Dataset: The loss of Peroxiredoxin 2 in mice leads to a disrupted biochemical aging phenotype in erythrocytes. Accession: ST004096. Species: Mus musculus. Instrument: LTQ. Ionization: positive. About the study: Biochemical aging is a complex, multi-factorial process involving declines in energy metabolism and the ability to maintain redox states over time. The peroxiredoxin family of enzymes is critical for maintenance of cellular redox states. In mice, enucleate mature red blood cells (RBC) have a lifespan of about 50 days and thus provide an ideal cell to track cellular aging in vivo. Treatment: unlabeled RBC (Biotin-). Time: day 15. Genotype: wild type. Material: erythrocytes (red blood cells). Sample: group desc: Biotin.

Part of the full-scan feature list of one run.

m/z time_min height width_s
560.2 2.82 3.0e4 2
339.2 2.82 2.0e4 2
318.2 2.82 1.2e4 2
117.2 2.82 1.1e4 11
500.1 2.83 2.2e4 3
811.1 2.84 1.2e4 3
388.2 2.84 7.4e4 2
410.8 2.84 3.7e4 4
393.3 2.84 1.3e4 2
385.3 2.85 1.3e4 3
407.3 2.86 2.9e4 3
230.1 2.86 1.8e4 3
416.2 2.86 3.2e4 2
226.1 2.87 1.2e4 10
409.3 2.88 1.5e4 9
193.2 2.89 2.0e4 11
312.2 2.89 1.2e4 3
148.2 2.90 3.1e4 24
209.1 2.90 2.1e4 12
411.3 2.91 4.5e4 8
237.1 2.91 1.2e4 4
364.9 2.92 4.4e4 2
411.9 2.92 2.7e4 10
347.2 2.92 2.5e4 2
348.2 2.92 1.8e4 4
364.2 2.92 1.3e4 2
381.9 2.92 1.1e4 2
124.1 2.93 7.6e4 32
415.3 2.93 1.9e4 2
107.2 2.93 1.6e4 48
255.2 2.93 1.3e4 11
114.2 2.94 4.9e4 12
294.0 2.94 1.2e4 2
266.0 2.95 2.7e4 2
372.2 2.95 1.8e4 3
387.4 2.95 1.7e4 2
598.6 2.95 1.5e4 2
636.4 2.95 1.4e4 2
275.2 2.95 1.3e4 3
385.2 2.95 1.3e4 3
350.0 2.95 1.3e4 3
377.7 2.95 1.2e4 2
317.2 2.95 1.1e4 5
637.6 2.95 7.7e4 2
639.5 2.95 6.8e4 2
268.0 2.95 2.9e4 2
376.9 2.95 2.5e4 2
351.9 2.95 2.1e4 2
306.0 2.95 1.8e4 2
374.9 2.95 1.8e4 2
413.9 2.95 1.7e4 2
154.2 2.95 1.6e4 6
277.2 2.95 1.5e4 3
379.6 2.95 1.4e4 2
254.2 2.95 1.4e4 2
462.0 2.95 1.4e4 2
305.1 2.95 1.3e4 3
557.7 2.95 1.2e4 2
304.0 2.96 2.2e4 2
412.7 2.96 1.7e4 14
267.1 2.96 1.7e4 3
392.2 2.96 1.3e4 5
260.1 2.97 7.3e4 2
214.0 2.98 7.5e4 2
215.1 2.98 3.0e4 6
216.1 2.98 2.5e4 3
100.2 2.98 2.3e4 48
232.1 2.98 2.2e4 3
453.9 2.98 1.2e4 6
407.6 2.98 1.1e4 8
142.1 2.99 7.2e4 2
432.2 2.99 7.1e4 2
213.0 2.99 4.2e4 3
219.1 2.99 4.0e4 2
299.2 2.99 1.9e4 2
294.1 2.99 1.4e4 2
415.1 2.99 1.1e4 3
218.1 3.00 4.8e4 3
429.2 3.00 1.7e4 2
127.2 3.00 9.7e4 2
394.4 3.00 8.1e4 5
126.2 3.00 2.9e4 3
140.2 3.00 2.7e4 2
128.2 3.00 2.6e4 3
131.2 3.00 2.5e4 36
451.3 3.00 2.1e4 3
144.2 3.00 2.0e4 7
115.2 3.00 1.8e4 47
113.2 3.00 1.3e4 11
460.2 3.01 1.6e4 2
280.2 3.02 2.4e4 3
359.3 3.02 1.7e4 2
121.1 3.03 3.0e4 12
410.3 3.03 2.1e4 3
360.2 3.03 1.7e4 3
122.2 3.05 1.3e4 9
125.2 3.06 1.2e4 24
346.2 3.08 1.6e4 4
426.1 3.08 1.5e4 12
347.2 3.08 1.3e4 3
101.2 3.08 1.2e4 11
417.3 3.09 4.2e4 12
811.0 3.09 1.7e4 6
410.4 3.10 2.5e4 3
416.2 3.10 2.1e4 2
207.1 3.11 3.7e4 5
476.3 3.12 6.0e4 2
140.2 3.13 3.9e4 2
104.2 3.13 2.8e4 35
133.1 3.13 2.2e4 48
118.2 3.13 2.2e4 13
495.3 3.13 1.8e4 2
158.2 3.13 1.7e4 25
129.1 3.13 4.4e4 36
227.0 3.13 2.6e4 3
210.0 3.14 7.4e4 3
504.2 3.14 1.5e4 2
226.2 3.14 1.5e4 3
288.0 3.14 1.2e4 6
408.7 3.14 1.1e4 4
228.1 3.15 1.6e4 8
325.2 3.17 3.6e4 3
627.5 3.17 2.7e4 3
255.1 3.17 5.3e4 2
348.1 3.17 4.3e4 2
470.4 3.17 3.9e4 4
632.8 3.17 2.9e4 3
319.1 3.17 2.2e4 2
262.1 3.17 2.1e4 3
327.1 3.17 2.0e4 3
471.1 3.17 1.6e4 3
285.1 3.17 1.5e4 3
281.1 3.17 1.4e4 5
361.3 3.17 1.4e4 2
156.1 3.17 1.4e4 4
628.0 3.17 1.4e4 4
277.0 3.18 4.6e4 2
359.3 3.18 2.9e4 2
275.2 3.18 2.4e4 2
360.3 3.18 2.1e4 2
627.1 3.18 1.6e4 3
351.2 3.18 1.4e4 3
304.3 3.19 2.3e4 3
248.1 3.19 1.7e4 8
413.0 3.19 1.2e4 4
138.2 3.20 2.1e4 17
345.1 3.20 1.1e4 2
188.1 3.20 3.5e4 6
558.1 3.20 1.3e4 1
283.3 3.20 1.1e4 3
320.1 3.22 1.9e4 2
407.4 3.22 1.2e4 4
172.2 3.22 4.9e4 6
410.8 3.22 2.8e4 2
189.1 3.22 2.7e4 6
121.1 3.22 2.4e4 21
227.1 3.22 1.6e4 7
409.6 3.22 1.6e4 7
460.2 3.22 1.4e4 2
520.3 3.23 5.7e4 2
534.3 3.24 9.3e4 1
194.1 3.24 4.0e4 8
226.1 3.24 2.8e4 4
539.4 3.24 1.9e4 2
119.1 3.24 2.2e4 32
361.1 3.26 7.4e4 2
174.1 3.26 4.0e4 21
349.1 3.27 1.9e4 2
289.1 3.27 1.1e4 8
411.3 3.27 4.5e4 2
295.3 3.27 2.0e4 3
296.2 3.27 1.8e4 2
517.1 3.27 1.8e4 2
410.5 3.28 2.2e4 3
315.1 3.31 1.5e4 2
560.2 3.32 1.5e4 2
132.2 3.32 1.4e4 27
407.6 3.32 1.1e4 8
124.1 3.33 7.6e4 21
564.3 3.33 5.3e4 2
425.9 3.33 1.6e4 3
411.0 3.34 4.4e4 10
409.0 3.34 1.9e4 9
312.3 3.34 1.1e4 7
111.2 3.34 1.1e4 3
394.4 3.35 6.6e4 6
578.3 3.35 6.2e4 2
410.1 3.35 2.0e4 4
583.5 3.35 1.3e4 3
191.1 3.39 2.6e4 35
101.2 3.39 1.2e4 12
411.4 3.40 4.3e4 4
211.0 3.40 3.0e4 3
278.3 3.40 1.7e4 8
209.0 3.41 3.0e4 35
425.5 3.42 1.1e4 5
175.0 3.42 4.2e4 35
608.3 3.42 4.1e4 2
192.1 3.42 3.8e4 3
312.7 3.42 1.4e4 3
